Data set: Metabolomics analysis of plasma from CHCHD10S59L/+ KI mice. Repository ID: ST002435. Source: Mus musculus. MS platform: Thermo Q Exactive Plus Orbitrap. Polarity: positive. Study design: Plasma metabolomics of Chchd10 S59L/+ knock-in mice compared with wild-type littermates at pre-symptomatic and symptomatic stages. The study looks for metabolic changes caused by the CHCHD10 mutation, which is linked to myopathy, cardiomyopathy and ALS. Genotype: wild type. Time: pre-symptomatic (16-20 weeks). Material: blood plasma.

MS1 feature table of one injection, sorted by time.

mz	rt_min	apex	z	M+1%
208.042	2.85	4.3e5	-	-
142.078	2.85	1.1e6	-	-
128.062	2.85	6.9e5	-	-
204.058	2.85	3.2e5	-	-
165.028	2.86	1.2e6	-	-
170.073	2.86	5.9e5	-	-
141.070	2.86	5.4e5	-	-
179.044	2.86	2.0e6	1	13
224.056	2.86	1.4e6	-	-
427.118	2.86	9.2e5	-	-
599.505	2.86	6.7e5	1	49
226.053	2.86	5.2e5	-	-
319.275	2.86	4.2e5	-	-
181.023	2.86	3.2e5	-	-
428.375	2.86	3.2e5	-	-
83.061	2.88	1.0e6	-	-
179.026	2.88	1.0e6	-	-
178.050	2.88	8.6e5	-	-
140.992	2.88	7.4e5	-	-
549.417	2.88	2.7e5	-	-
256.074	2.88	1.1e6	1	15
244.083	2.88	3.0e5	-	-
206.045	2.89	1.3e6	-	-
183.039	2.89	4.6e5	-	-
169.065	2.89	2.9e5	-	-
176.071	2.90	5.7e5	-	-
112.051	2.91	8.7e5	-	-
387.175	2.91	4.3e5	-	-
257.304	2.91	1.5e6	1	11
389.190	2.92	8.0e5	1	29
112.051	2.92	7.0e5	-	-
165.103	2.94	5.3e5	-	-
531.346	2.94	2.6e5	2	54
112.051	2.95	6.9e5	-	-
372.348	2.95	4.4e5	-	-
366.338	2.95	2.9e5	-	-
221.129	2.95	3.7e5	-	-
342.337	2.95	3.6e5	-	-
166.073	2.96	8.9e5	-	-
174.055	2.96	5.6e5	-	-
424.191	2.96	2.5e5	-	-
275.161	2.97	4.5e5	1	14
127.073	2.99	4.5e5	-	-
603.536	2.99	8.1e5	1	50
258.117	2.99	3.5e5	-	-
359.143	3.00	3.8e5	1	25
74.097	3.01	1.1e6	-	-
117.070	3.01	8.6e5	-	-
111.045	3.02	1.3e6	-	-
240.174	3.02	4.4e5	-	-
190.050	3.02	3.5e5	-	-
141.070	3.03	1.0e6	-	-
152.034	3.03	6.9e5	-	-
226.053	3.03	2.5e5	-	-
167.063	3.03	5.9e5	-	-
587.368	3.03	4.7e5	2	70
571.047	3.03	3.2e5	-	-
388.255	3.04	1.2e6	1	21
143.081	3.04	4.0e5	-	-
149.015	3.04	4.0e5	-	-
576.508	3.04	3.2e5	-	-
167.026	3.04	3.0e5	-	-
154.032	3.04	2.6e5	-	-
116.062	3.04	1.2e6	-	-
179.026	3.04	7.8e5	-	-
224.056	3.04	7.6e5	-	-
180.047	3.04	5.8e5	-	-
228.097	3.04	5.2e5	-	-
361.159	3.04	3.3e5	-	-
162.023	3.04	3.0e5	-	-
170.073	3.04	2.6e5	-	-
208.053	3.05	3.0e5	-	-
206.045	3.05	1.1e6	-	-
211.070	3.05	9.9e5	-	-
141.010	3.05	4.9e5	-	-
573.044	3.05	3.3e5	-	-
575.041	3.05	2.6e5	-	-
117.070	3.06	1.8e6	-	-
178.050	3.06	1.8e6	-	-
141.070	3.06	1.2e6	1	17
408.205	3.06	8.0e5	-	-
140.992	3.06	7.2e5	-	-
236.084	3.06	5.6e5	-	-
204.058	3.06	3.6e5	-	-
340.004	3.06	2.8e5	-	-
61.041	3.06	1.0e6	-	-
410.212	3.06	3.1e5	-	-
581.076	3.06	2.9e5	-	-
477.243	3.06	2.4e5	-	-
139.031	3.06	4.7e5	-	-
226.100	3.07	1.4e6	-	-
191.063	3.07	4.2e5	-	-
225.050	3.07	1.8e6	-	-
67.055	3.07	2.6e5	-	-
208.042	3.08	4.6e5	-	-
662.416	3.08	2.9e5	-	-
194.074	3.08	2.6e5	-	-
228.269	3.08	1.7e6	-	-
117.070	3.08	1.4e6	-	-
575.505	3.08	8.9e5	-	-
